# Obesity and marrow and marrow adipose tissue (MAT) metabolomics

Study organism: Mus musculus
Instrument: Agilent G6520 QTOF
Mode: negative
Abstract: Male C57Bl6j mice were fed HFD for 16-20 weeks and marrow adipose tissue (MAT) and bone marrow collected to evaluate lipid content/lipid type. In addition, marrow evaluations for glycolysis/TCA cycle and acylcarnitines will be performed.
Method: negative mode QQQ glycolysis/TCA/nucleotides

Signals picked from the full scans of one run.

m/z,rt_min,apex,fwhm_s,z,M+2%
375.190,26.83,7.6e2,16,-,-
581.366,26.84,1.1e3,18,-,-
546.317,26.84,1.0e3,21,-,-
527.279,26.84,9.6e2,9,-,-
699.363,26.86,1.6e3,41,-,-
476.326,26.86,1.1e3,10,-,-
592.335,26.86,7.7e2,11,-,-
516.290,26.88,1.6e3,98,-,-
191.023,26.88,1.3e3,41,-,-
519.282,26.88,1.3e3,15,-,-
248.049,26.88,1.3e3,34,-,-
415.184,26.88,9.9e2,60,-,-
116.966,26.88,9.1e2,36,-,-
506.303,26.89,1.4e3,77,-,-
527.286,26.89,1.2e3,22,-,-
665.335,26.89,9.8e2,9,-,-
713.340,26.89,7.9e2,8,-,-
532.320,26.91,1.6e3,70,1,-
316.069,26.91,1.4e3,21,-,-
543.299,26.91,1.2e3,57,-,-
679.371,26.91,7.6e2,34,-,-
450.319,26.93,1.2e3,7,-,-
346.099,26.93,1.1e3,41,-,-
605.347,26.93,1.1e3,22,1,-
364.243,26.93,1.1e3,23,-,-
401.204,26.93,9.2e2,79,-,-
423.280,26.93,8.4e2,17,-,-
174.062,26.94,1.2e3,75,-,-
348.885,26.94,1.1e3,7,-,-
367.072,26.94,8.5e2,45,-,-
765.355,26.94,8.1e2,20,-,-
221.845,26.94,7.9e2,13,-,-
682.346,26.94,7.7e2,8,-,-
681.357,26.96,1.3e3,46,-,-
519.284,26.96,1.1e3,87,-,-
421.223,26.96,1.0e3,9,-,-
374.152,26.96,9.2e2,12,-,-
618.348,26.96,8.3e2,25,-,-
173.075,26.96,8.1e2,12,-,-
471.265,26.97,1.5e3,68,-,-
